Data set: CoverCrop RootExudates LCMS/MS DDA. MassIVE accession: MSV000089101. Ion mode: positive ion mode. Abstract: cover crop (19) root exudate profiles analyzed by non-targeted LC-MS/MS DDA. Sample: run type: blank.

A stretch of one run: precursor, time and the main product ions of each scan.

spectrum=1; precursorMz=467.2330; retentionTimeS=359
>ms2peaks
peak 467.231 100, peak 431.204 12, peak 421.195 16, peak 407.238 32, peak 407.208 12
peak 407.179 16, peak 365.226 12, peak 355.188 11, peak 353.200 12, peak 349.202 11
peak 347.213 12, peak 337.169 12, peak 335.180 27, peak 310.189 15, peak 309.167 20
peak 306.142 12, peak 295.182 16, peak 266.211 12, peak 251.146 15, peak 251.127 13
peak 231.105 11, peak 223.094 17, peak 210.148 17, peak 181.127 11, peak 179.117 14
peak 159.119 12, peak 123.042 12, peak 112.112 19

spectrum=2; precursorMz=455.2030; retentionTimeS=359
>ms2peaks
peak 367.210 32, peak 348.185 21, peak 341.185 24, peak 324.155 20, peak 323.179 29
peak 323.150 100, peak 311.181 29, peak 310.175 34, peak 309.166 27, peak 308.199 21
peak 294.230 23, peak 281.086 46, peak 265.126 24, peak 265.109 24, peak 253.141 24
peak 237.113 49, peak 223.097 30, peak 209.086 20, peak 197.082 28, peak 195.101 20
peak 193.088 26, peak 183.065 32, peak 181.082 52, peak 149.058 19, peak 149.027 25
peak 123.045 31, peak 114.095 38, peak 112.115 70

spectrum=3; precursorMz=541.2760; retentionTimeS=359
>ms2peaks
peak 524.286 36, peak 523.316 32, peak 481.280 59, peak 467.257 46, peak 454.098 49
peak 411.243 39, peak 409.234 52, peak 409.217 100, peak 391.161 31, peak 325.155 54
peak 311.159 35, peak 311.116 37, peak 309.166 43, peak 295.153 31, peak 292.138 48
peak 265.110 59, peak 261.243 33, peak 258.186 39, peak 253.140 43, peak 253.111 39
peak 221.117 31, peak 207.095 32, peak 195.093 33, peak 181.085 31, peak 163.077 31
peak 137.063 48, peak 123.084 45, peak 112.116 36

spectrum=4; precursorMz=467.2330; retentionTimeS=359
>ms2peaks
peak 449.260 35, peak 409.223 93, peak 409.208 38, peak 407.244 98, peak 407.204 85
peak 393.229 72, peak 350.204 40, peak 349.200 53, peak 347.239 47, peak 335.179 100
peak 309.170 100, peak 277.153 45, peak 253.167 42, peak 237.107 34, peak 235.090 42
peak 233.083 34, peak 231.976 43, peak 219.105 43, peak 219.093 38, peak 209.084 42
peak 209.073 35, peak 207.070 43, peak 181.086 40, peak 179.064 40, peak 161.097 41
peak 139.078 36, peak 114.093 43, peak 109.108 34

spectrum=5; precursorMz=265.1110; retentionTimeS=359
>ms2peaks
peak 243.192 7, peak 238.093 7, peak 207.121 9, peak 207.066 8, peak 207.032 5
peak 203.972 6, peak 203.104 5, peak 194.072 11, peak 192.099 5, peak 189.057 6
peak 186.110 10, peak 181.115 6, peak 179.047 12, peak 171.083 7, peak 166.077 8
peak 163.118 9, peak 163.107 7, peak 158.072 6, peak 150.039 6, peak 150.030 9
peak 149.096 10, peak 149.023 100, peak 135.081 17, peak 121.108 14, peak 121.025 10
peak 119.085 8, peak 117.067 5, peak 109.067 8

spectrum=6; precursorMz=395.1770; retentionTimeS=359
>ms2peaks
peak 395.171 12, peak 377.190 6, peak 337.201 14, peak 335.182 11, peak 307.180 8
peak 301.123 6, peak 295.187 5, peak 251.105 6, peak 239.138 7, peak 233.120 6
peak 229.058 5, peak 229.046 18, peak 224.095 7, peak 223.094 45, peak 212.210 6
peak 212.204 14, peak 209.081 6, peak 207.082 5, peak 207.074 14, peak 207.064 23
peak 179.113 9, peak 179.105 14, peak 171.005 15, peak 149.025 100, peak 137.098 7
peak 125.023 9, peak 123.044 7, peak 95.090 7

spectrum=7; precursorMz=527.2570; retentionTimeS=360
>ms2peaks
peak 509.282 49, peak 487.205 22, peak 467.256 18, peak 439.207 35, peak 407.197 23
peak 395.210 19, peak 362.128 24, peak 341.152 15, peak 325.166 15, peak 311.175 19
peak 303.077 31, peak 295.143 26, peak 285.089 16, peak 281.166 19, peak 281.101 100
peak 267.115 15, peak 265.109 65, peak 253.150 20, peak 237.110 17, peak 211.093 23
peak 207.070 38, peak 197.109 28, peak 195.103 16, peak 189.051 16, peak 139.074 36
peak 137.060 16, peak 112.117 19, peak 112.108 21

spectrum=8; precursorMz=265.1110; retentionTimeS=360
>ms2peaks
peak 223.129 5, peak 220.173 6, peak 209.111 6, peak 207.076 8, peak 207.063 12
peak 194.076 14, peak 173.093 5, peak 173.034 5, peak 160.129 8, peak 153.065 6
peak 150.033 7, peak 149.031 45, peak 149.022 100, peak 147.084 7, peak 143.069 7
peak 135.080 11, peak 124.087 8, peak 123.088 11, peak 121.098 8, peak 121.035 8
peak 121.027 8, peak 119.091 6, peak 115.056 7, peak 109.104 7, peak 109.068 10
peak 106.078 6, peak 105.078 10, peak 81.070 7

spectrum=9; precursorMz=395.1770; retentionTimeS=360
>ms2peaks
peak 338.203 3, peak 337.201 6, peak 335.205 3, peak 333.206 3, peak 307.191 8
peak 263.145 4, peak 239.144 3, peak 237.152 3, peak 229.050 18, peak 223.093 35
peak 221.127 4, peak 212.206 4, peak 208.066 6, peak 207.068 54, peak 180.108 5
peak 179.107 19, peak 171.010 12, peak 171.000 10, peak 150.030 4, peak 149.024 100
peak 125.020 3, peak 123.042 4, peak 112.111 6

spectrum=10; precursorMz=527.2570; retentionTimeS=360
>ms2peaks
peak 468.357 14, peak 439.227 13, peak 414.216 19, peak 395.209 22, peak 355.171 16
peak 339.151 16, peak 337.205 14, peak 325.210 14, peak 303.083 17, peak 281.133 29
peak 281.104 100, peak 269.136 14, peak 266.113 33, peak 265.119 32, peak 265.102 52
peak 265.090 25, peak 264.186 17, peak 251.121 20, peak 237.164 14, peak 237.155 14
peak 195.099 38, peak 179.102 14, peak 150.032 20, peak 149.028 20, peak 123.078 16
peak 121.069 23, peak 112.122 16, peak 112.111 16

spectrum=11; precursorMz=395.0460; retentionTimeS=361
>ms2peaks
peak 229.047 38, peak 223.096 8, peak 208.070 4, peak 207.065 57, peak 171.005 19
peak 150.028 5, peak 149.024 100

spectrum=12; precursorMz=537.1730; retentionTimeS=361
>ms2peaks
peak 519.292 4, peak 479.157 4, peak 273.094 9, peak 266.121 5, peak 266.108 7
peak 265.109 100, peak 229.049 5, peak 207.067 11, peak 207.056 5, peak 189.054 6
peak 149.024 4

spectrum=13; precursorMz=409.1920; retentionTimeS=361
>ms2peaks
peak 409.190 83, peak 392.282 13, peak 391.220 26, peak 352.188 15, peak 351.214 22
peak 351.182 100, peak 349.211 12, peak 347.199 10, peak 337.162 11, peak 293.135 20
peak 291.161 10, peak 277.148 32, peak 277.134 15, peak 263.213 19, peak 253.142 10
peak 251.142 10, peak 237.112 32, peak 237.104 10, peak 224.211 12, peak 223.098 15
peak 208.103 12, peak 206.092 15, peak 193.095 14, peak 181.083 12, peak 149.023 15
peak 123.039 12, peak 112.119 16, peak 109.067 16

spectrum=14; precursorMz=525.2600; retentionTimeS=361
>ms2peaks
peak 465.277 61, peak 437.262 60, peak 393.229 65, peak 385.202 58, peak 356.116 57
peak 353.206 79, peak 352.182 74, peak 335.207 72, peak 335.180 93, peak 299.121 65
peak 293.170 74, peak 291.125 62, peak 281.143 63, peak 265.110 99, peak 265.095 61
peak 237.108 77, peak 227.092 60, peak 223.107 74, peak 223.093 67, peak 211.098 68
peak 209.076 80, peak 179.097 95, peak 176.124 55, peak 161.100 69, peak 142.124 65
peak 139.073 68, peak 121.064 69, peak 112.110 100

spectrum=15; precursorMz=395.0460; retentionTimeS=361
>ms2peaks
peak 229.048 42, peak 208.069 5, peak 207.065 65, peak 171.006 21, peak 150.027 4
peak 149.023 100

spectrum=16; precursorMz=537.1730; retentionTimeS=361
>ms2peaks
peak 520.286 4, peak 519.257 5, peak 479.155 5, peak 433.144 3, peak 381.119 4
peak 273.099 15, peak 266.111 9, peak 265.108 100, peak 229.053 3, peak 207.067 11
peak 189.053 5, peak 149.021 5

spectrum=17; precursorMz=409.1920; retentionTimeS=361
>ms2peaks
peak 392.245 7, peak 392.219 5, peak 391.211 11, peak 391.180 5, peak 352.208 5
peak 352.179 9, peak 351.220 6, peak 351.207 7, peak 351.178 100, peak 350.201 5
peak 349.202 8, peak 335.184 5, peak 333.168 6, peak 321.202 6, peak 295.151 7
peak 293.141 14, peak 291.162 15, peak 291.151 5, peak 277.140 7, peak 266.162 5
peak 237.115 10, peak 237.103 6, peak 235.177 7, peak 221.130 6, peak 221.118 6
peak 215.166 6, peak 112.115 9, peak 98.100 5

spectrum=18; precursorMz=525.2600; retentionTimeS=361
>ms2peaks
peak 525.265 100, peak 508.271 4, peak 465.202 4, peak 463.293 5, peak 453.254 5
peak 451.229 8, peak 437.249 5, peak 437.220 4, peak 433.256 6, peak 393.233 5
peak 371.821 4, peak 367.208 9, peak 333.282 8, peak 311.150 4, peak 309.171 8
peak 296.121 6, peak 295.167 14, peak 295.152 5, peak 281.108 6, peak 279.126 6
peak 265.107 23, peak 263.124 5, peak 245.169 5, peak 241.155 4, peak 235.094 4
peak 207.062 5, peak 172.107 7, peak 149.019 5

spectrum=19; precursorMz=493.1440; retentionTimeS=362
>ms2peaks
peak 287.091 5, peak 270.107 4, peak 269.101 56, peak 266.109 10, peak 265.106 100
peak 229.068 18, peak 207.066 22, peak 204.981 4, peak 189.054 3, peak 171.064 9
peak 149.036 4, peak 149.023 19

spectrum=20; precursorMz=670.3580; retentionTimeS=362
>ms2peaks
peak 653.328 48, peak 653.297 45, peak 582.340 33, peak 575.972 33, peak 570.292 40
peak 568.948 32, peak 559.240 38, peak 552.323 32, peak 537.269 46, peak 520.260 55
peak 503.908 32, peak 484.156 38, peak 465.015 34, peak 450.275 33, peak 408.247 32
peak 390.187 52, peak 382.980 45, peak 381.191 66, peak 369.294 37, peak 367.188 55
peak 349.042 88, peak 347.686 38, peak 299.106 38, peak 254.199 37, peak 238.196 56
peak 193.095 100, peak 179.111 47, peak 164.993 39

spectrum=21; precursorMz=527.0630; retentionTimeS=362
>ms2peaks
peak 509.413 20, peak 447.244 20, peak 439.219 22, peak 409.232 29, peak 355.103 22
peak 339.104 26, peak 311.189 18, peak 304.102 34, peak 304.084 21, peak 298.676 20
peak 297.135 21, peak 284.203 22, peak 282.102 19, peak 281.117 27, peak 281.098 80
peak 271.160 18, peak 267.114 33, peak 265.113 100, peak 265.101 80, peak 253.104 23
peak 244.137 28, peak 213.109 32, peak 207.069 21, peak 207.060 65, peak 195.110 23
peak 195.095 19, peak 149.022 43, peak 112.114 25

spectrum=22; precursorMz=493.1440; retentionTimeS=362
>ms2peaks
peak 287.109 3, peak 287.090 5, peak 270.108 4, peak 269.099 37, peak 266.110 8
peak 265.108 100, peak 229.070 19, peak 207.067 18, peak 171.067 6, peak 149.034 3
peak 149.022 21

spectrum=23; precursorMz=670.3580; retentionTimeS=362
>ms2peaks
peak 653.188 33, peak 652.456 41, peak 652.340 55, peak 611.299 53, peak 587.157 50
peak 570.472 32, peak 525.077 83, peak 495.234 35, peak 487.178 51, peak 478.232 32
peak 465.192 32, peak 443.124 42, peak 437.070 36, peak 434.174 34, peak 433.098 34
peak 410.208 32, peak 365.185 44, peak 363.169 64, peak 351.193 43, peak 342.126 42
peak 299.123 50, peak 299.113 78, peak 298.112 100, peak 171.076 77, peak 149.021 39
peak 123.090 50, peak 123.083 35, peak 112.117 32

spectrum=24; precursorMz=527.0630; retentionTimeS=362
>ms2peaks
peak 509.300 11, peak 509.242 12, peak 482.237 13, peak 470.127 11, peak 469.105 19
peak 467.268 12, peak 467.228 16, peak 464.677 11, peak 439.221 24, peak 428.211 11
peak 367.200 11, peak 303.085 19, peak 297.127 14, peak 295.192 12, peak 282.256 11
peak 281.104 100, peak 267.120 14, peak 266.150 13, peak 266.102 20, peak 265.105 49
peak 207.065 52, peak 192.138 11, peak 189.168 16, peak 172.134 16, peak 163.120 12
peak 149.025 27, peak 143.109 12, peak 112.113 20

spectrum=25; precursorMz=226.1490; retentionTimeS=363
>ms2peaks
peak 180.176 24, peak 156.182 22, peak 135.118 12, peak 131.086 29, peak 124.114 23
peak 121.101 36, peak 111.112 11, peak 110.100 20, peak 109.098 11, peak 107.086 100
peak 105.073 18, peak 100.078 13, peak 97.106 11, peak 97.101 42, peak 97.066 23
peak 96.087 11, peak 95.091 24, peak 95.086 83, peak 93.069 90, peak 91.053 39
peak 83.091 31, peak 83.084 38, peak 81.070 75, peak 79.059 53, peak 79.051 53
peak 77.037 20, peak 69.070 29, peak 67.054 28

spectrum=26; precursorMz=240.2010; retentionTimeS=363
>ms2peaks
peak 175.064 3, peak 158.154 100, peak 140.141 6, peak 123.116 11, peak 114.132 6
peak 95.086 4, peak 83.084 7, peak 81.070 47, peak 79.058 5, peak 71.050 4
peak 67.056 9

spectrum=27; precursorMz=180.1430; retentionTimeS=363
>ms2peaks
peak 165.070 21, peak 138.126 16, peak 136.112 23, peak 124.112 20, peak 122.098 100
peak 121.104 36, peak 121.097 23, peak 110.099 29, peak 108.080 41, peak 107.090 50
peak 105.075 36, peak 105.068 30, peak 98.961 32, peak 96.080 44, peak 95.088 42
peak 95.074 20, peak 93.072 58, peak 93.067 46, peak 91.052 59, peak 84.080 18
peak 81.074 38, peak 81.067 33, peak 79.058 62, peak 79.051 41, peak 78.054 20
peak 77.045 29, peak 77.039 30, peak 55.055 21

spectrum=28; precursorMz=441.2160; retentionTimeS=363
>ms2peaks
peak 423.230 9, peak 381.227 6, peak 381.212 6, peak 367.171 8, peak 325.158 7
peak 309.167 100, peak 297.231 6, peak 283.160 6, peak 267.121 6, peak 253.141 19
peak 253.098 6, peak 251.126 25, peak 249.147 9, peak 239.126 7, peak 237.111 7
peak 208.088 8, peak 207.103 6, peak 207.064 8, peak 195.102 19, peak 193.083 19
peak 183.068 6, peak 149.096 8, peak 149.022 22, peak 140.083 6, peak 137.055 12
peak 123.042 10, peak 114.097 6, peak 112.115 23

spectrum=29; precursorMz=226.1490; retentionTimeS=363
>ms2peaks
peak 180.176 17, peak 156.174 12, peak 131.085 19, peak 124.112 19, peak 121.101 45
peak 119.086 12, peak 111.078 25, peak 110.099 17, peak 109.099 15, peak 107.091 24
peak 107.084 33, peak 105.070 21, peak 97.104 31, peak 97.070 15, peak 97.062 13
peak 96.088 13, peak 95.087 100, peak 93.071 66, peak 91.053 49, peak 83.088 31
peak 83.083 24, peak 81.071 74, peak 79.056 62, peak 79.051 17, peak 77.041 24
peak 69.070 30, peak 67.054 18, peak 55.054 15

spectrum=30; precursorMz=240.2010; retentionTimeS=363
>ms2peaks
peak 197.063 3, peak 159.157 14, peak 158.155 100, peak 141.133 3, peak 140.145 15
peak 123.119 20, peak 95.092 4, peak 95.087 4, peak 84.082 3, peak 83.091 4
peak 83.085 13, peak 81.077 16, peak 81.069 31, peak 79.055 8, peak 71.049 4
peak 67.054 5

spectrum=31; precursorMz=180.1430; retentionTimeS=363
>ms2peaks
peak 136.116 64, peak 124.112 26, peak 123.112 20, peak 123.103 25, peak 122.101 37
peak 122.094 76, peak 110.104 30, peak 110.097 20, peak 109.104 22, peak 108.080 62
peak 107.085 46, peak 105.075 33, peak 105.070 29, peak 98.963 36, peak 98.094 21
peak 96.081 100, peak 95.084 32, peak 94.072 23, peak 93.067 87, peak 91.065 17
peak 91.060 28, peak 91.055 43, peak 83.088 16, peak 81.075 21, peak 81.069 39
peak 79.056 94, peak 77.040 28, peak 67.055 35

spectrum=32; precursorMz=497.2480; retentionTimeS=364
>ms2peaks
peak 479.263 13, peak 437.240 34, peak 423.235 19, peak 409.231 16, peak 409.200 11
peak 397.227 16, peak 384.232 11, peak 383.205 100, peak 383.179 11, peak 365.192 19
peak 325.164 62, peak 309.202 12, peak 307.156 11, peak 267.121 31, peak 265.108 36
peak 253.140 26, peak 251.124 11, peak 251.087 11, peak 247.097 12, peak 239.120 21
peak 211.092 11, peak 209.171 17, peak 209.077 12, peak 207.068 47, peak 195.099 20
peak 181.081 13, peak 149.026 28, peak 112.114 22

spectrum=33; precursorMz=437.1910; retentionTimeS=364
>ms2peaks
peak 419.242 58, peak 419.209 21, peak 401.223 20, peak 391.212 19, peak 379.177 21
peak 378.171 21, peak 377.193 100, peak 375.212 16, peak 359.182 22, peak 349.234 30
peak 349.195 46, peak 349.154 19, peak 341.274 20, peak 335.212 21, peak 310.177 19
peak 293.142 34, peak 289.181 17, peak 269.144 16, peak 251.126 36, peak 249.110 19
peak 244.165 17, peak 233.117 37, peak 223.101 51, peak 193.100 18, peak 193.084 30
peak 189.100 17, peak 141.097 17, peak 112.115 45

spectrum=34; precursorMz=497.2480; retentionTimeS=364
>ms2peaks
peak 479.226 23, peak 437.256 25, peak 437.219 28, peak 435.325 18, peak 434.233 18
peak 397.217 19, peak 384.207 25, peak 383.222 21, peak 383.207 79, peak 365.204 36
peak 325.164 47, peak 325.155 23, peak 309.166 23, peak 295.201 19, peak 284.227 25
peak 267.122 25, peak 265.109 74, peak 253.133 23, peak 237.147 19, peak 228.160 27
peak 211.093 20, peak 209.081 32, peak 207.067 100, peak 195.100 26, peak 189.061 34
peak 181.084 21, peak 149.028 26, peak 114.095 20

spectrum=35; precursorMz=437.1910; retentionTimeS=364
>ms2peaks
peak 419.237 70, peak 402.353 39, peak 391.208 71, peak 379.177 55, peak 378.198 58
peak 377.193 47, peak 375.213 83, peak 349.215 91, peak 349.201 81, peak 349.163 78
peak 334.251 38, peak 323.142 45, peak 309.165 48, peak 308.111 45, peak 305.135 59
peak 293.179 61, peak 293.136 50, peak 279.159 100, peak 274.122 46, peak 254.218 71
peak 251.126 71, peak 233.113 68, peak 229.172 41, peak 193.079 69, peak 191.109 63
peak 171.062 49, peak 123.083 89, peak 121.103 45

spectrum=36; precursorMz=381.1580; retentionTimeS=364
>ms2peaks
peak 363.211 27, peak 323.184 17, peak 323.149 29, peak 309.145 16, peak 307.156 26
peak 293.183 15, peak 293.139 16, peak 293.107 16, peak 279.160 18, peak 253.149 27
peak 253.136 22, peak 249.118 24, peak 249.105 20, peak 221.080 16, peak 219.091 25
peak 207.099 20, peak 207.062 36, peak 197.076 14, peak 193.084 17, peak 189.054 17
peak 184.089 23, peak 166.104 16, peak 165.100 20, peak 157.050 39, peak 149.022 100
peak 122.034 16, peak 112.112 21, peak 99.004 16

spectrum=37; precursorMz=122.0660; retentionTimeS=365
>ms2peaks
peak 107.080 10, peak 107.073 47, peak 106.066 100, peak 105.072 6, peak 103.054 6
peak 79.059 5, peak 79.054 9, peak 77.039 15

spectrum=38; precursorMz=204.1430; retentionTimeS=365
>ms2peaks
peak 123.101 4, peak 122.097 100, peak 108.078 9, peak 107.074 72, peak 106.067 17
peak 105.072 17

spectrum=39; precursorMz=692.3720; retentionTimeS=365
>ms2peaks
peak 679.762 49, peak 632.336 51, peak 611.120 74, peak 603.494 72, peak 578.091 49
peak 563.413 53, peak 518.365 56, peak 515.797 72, peak 473.311 49, peak 473.167 81
peak 467.100 50, peak 437.418 78, peak 435.309 49, peak 409.171 50, peak 403.102 51
peak 367.217 78, peak 357.286 57, peak 351.174 72, peak 344.144 49, peak 334.125 62
peak 306.184 81, peak 267.199 74, peak 256.140 63, peak 167.117 100

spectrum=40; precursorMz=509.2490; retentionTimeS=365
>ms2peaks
peak 492.284 38, peak 449.219 100, peak 435.203 32, peak 421.229 58, peak 409.217 32
peak 394.361 48, peak 377.239 38, peak 343.175 44, peak 285.090 32, peak 281.143 61
peak 270.181 45, peak 265.108 90, peak 263.100 29, peak 253.236 31, peak 251.130 42
peak 242.146 41, peak 233.118 48, peak 223.092 76, peak 207.077 53, peak 195.130 38
peak 195.097 31, peak 193.081 40, peak 181.084 40, peak 165.100 40, peak 161.104 36
peak 125.064 35, peak 121.066 42, peak 113.063 39

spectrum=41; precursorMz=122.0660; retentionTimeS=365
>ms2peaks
peak 107.078 12, peak 107.072 50, peak 107.055 9, peak 106.071 37, peak 106.064 100
peak 105.069 11, peak 103.060 5, peak 103.053 4, peak 79.054 17, peak 77.040 26

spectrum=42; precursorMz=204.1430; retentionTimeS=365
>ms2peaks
peak 164.064 4, peak 164.055 3, peak 159.087 4, peak 159.047 5, peak 127.061 4
peak 123.102 7, peak 122.098 100, peak 119.086 6, peak 108.079 4, peak 107.074 68
peak 106.071 7, peak 105.069 13, peak 91.056 3, peak 83.086 4, peak 55.055 3

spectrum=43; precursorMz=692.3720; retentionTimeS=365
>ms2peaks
peak 683.788 40, peak 675.441 39, peak 674.363 65, peak 674.238 61, peak 635.398 47
peak 617.184 49, peak 615.652 40, peak 581.339 45, peak 554.204 53, peak 545.261 60
peak 540.959 39, peak 507.722 97, peak 501.249 42, peak 437.236 69, peak 433.145 69
peak 409.140 42, peak 349.249 42, peak 263.144 40, peak 248.135 100, peak 242.080 64
peak 232.117 53, peak 207.081 78, peak 205.183 51, peak 181.089 49, peak 168.100 66
peak 121.068 65, peak 112.115 36, peak 111.090 53

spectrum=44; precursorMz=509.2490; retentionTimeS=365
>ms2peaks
peak 492.265 57, peak 491.256 42, peak 463.239 42, peak 449.255 100, peak 449.215 38
peak 436.194 62, peak 421.226 37, peak 421.215 50, peak 417.673 38, peak 397.229 51
peak 377.197 59, peak 361.207 42, peak 361.186 43, peak 323.121 36, peak 281.151 52
peak 265.137 43, peak 249.112 37, peak 237.119 36, peak 231.089 36, peak 222.154 35
peak 209.088 38, peak 193.085 46, peak 181.121 44, peak 137.067 39, peak 123.042 49
peak 122.104 51, peak 115.082 36, peak 112.110 46

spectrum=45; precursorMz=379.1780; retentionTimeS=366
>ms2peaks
peak 361.203 51, peak 361.150 13, peak 335.224 11, peak 322.176 28, peak 321.167 100
peak 321.136 12, peak 319.152 73, peak 317.211 19, peak 298.075 48, peak 291.202 12
peak 291.192 16, peak 291.160 28, peak 278.182 19, peak 277.178 77, peak 259.167 13
peak 251.124 13, peak 235.141 29, peak 235.130 26, peak 223.100 16, peak 223.091 40
peak 209.087 13, peak 205.155 11, peak 191.068 11, peak 163.074 20, peak 154.063 11
peak 149.023 26, peak 125.019 11, peak 123.042 13

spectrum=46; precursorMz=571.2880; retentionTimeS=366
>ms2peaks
peak 526.400 28, peak 524.728 54, peak 484.246 27, peak 483.293 34, peak 453.265 42
peak 439.228 35, peak 433.145 38, peak 397.217 38, peak 392.457 29, peak 391.077 28
peak 383.211 34, peak 351.171 29, peak 329.101 34, peak 325.159 40, peak 275.171 33
peak 267.129 65, peak 253.147 100, peak 251.041 27, peak 237.156 31, peak 237.113 32
peak 235.186 32, peak 223.101 53, peak 207.063 32, peak 195.105 33, peak 139.074 33
peak 137.096 37, peak 112.116 33, peak 81.033 28

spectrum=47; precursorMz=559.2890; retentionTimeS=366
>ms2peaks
peak 542.301 42, peak 475.090 26, peak 470.263 36, peak 459.278 26, peak 445.261 33
peak 441.110 48, peak 429.255 100, peak 427.229 91, peak 411.130 27, peak 401.142 31
peak 369.204 61, peak 327.087 34, peak 311.184 27, peak 281.108 26, peak 272.206 41
peak 255.132 32, peak 255.123 76, peak 253.149 38, peak 251.136 66, peak 197.077 37
peak 195.105 41, peak 183.059 47, peak 181.097 30, peak 181.083 35, peak 164.084 33
peak 153.048 29, peak 122.073 28, peak 114.090 35

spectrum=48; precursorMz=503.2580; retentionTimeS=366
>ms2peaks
peak 474.246 16, peak 467.178 28, peak 445.305 29, peak 444.258 16, peak 443.290 32
peak 385.258 26, peak 385.245 22, peak 372.232 24, peak 371.257 27, peak 371.233 79
peak 371.202 100, peak 313.195 18, peak 313.170 23, peak 313.149 22, peak 299.139 16
peak 285.125 17, peak 268.222 17, peak 265.109 21, peak 255.153 29, peak 255.120 28
peak 209.117 28, peak 197.126 21, peak 195.103 16, peak 181.094 22, peak 181.079 32
peak 180.117 16, peak 139.074 20, peak 112.116 28

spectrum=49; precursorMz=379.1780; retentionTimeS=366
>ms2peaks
peak 379.178 76, peak 362.202 24, peak 361.200 66, peak 361.163 26, peak 321.178 56
peak 321.162 76, peak 319.173 16, peak 319.150 55, peak 317.210 29, peak 304.272 15
peak 298.075 41, peak 298.063 17, peak 291.163 37, peak 291.150 18, peak 277.181 100
peak 277.167 32, peak 259.178 25, peak 259.169 28, peak 235.131 31, peak 223.090 37
peak 221.114 17, peak 219.145 20, peak 219.130 27, peak 212.174 19, peak 209.079 19
peak 193.083 19, peak 180.082 19, peak 163.072 23

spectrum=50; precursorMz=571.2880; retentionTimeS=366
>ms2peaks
peak 554.378 33, peak 513.318 35, peak 484.299 48, peak 479.216 39, peak 472.266 28
peak 440.213 33, peak 439.229 100, peak 399.218 34, peak 384.195 26, peak 383.208 26
peak 367.265 41, peak 367.219 42, peak 365.065 29, peak 339.181 43, peak 337.170 29
peak 290.168 26, peak 269.142 81, peak 267.119 48, peak 253.155 28, peak 253.140 43
peak 234.165 50, peak 210.141 27, peak 207.066 32, peak 195.101 70, peak 191.108 26
peak 179.103 26, peak 123.041 26, peak 112.112 41

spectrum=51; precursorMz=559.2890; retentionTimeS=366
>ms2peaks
peak 513.220 52, peak 499.342 56, peak 499.313 43, peak 471.269 56, peak 442.296 66
peak 435.206 45, peak 432.192 39, peak 428.218 38, peak 427.233 40, peak 427.217 70
peak 389.819 46, peak 381.224 53, peak 369.229 43, peak 367.209 47, peak 355.067 43
peak 325.770 39, peak 313.163 42, peak 273.110 37, peak 261.708 62, peak 255.117 53
peak 253.139 76, peak 239.127 100, peak 225.109 40, peak 195.097 46, peak 183.066 60
peak 137.057 50, peak 114.098 50, peak 112.113 43
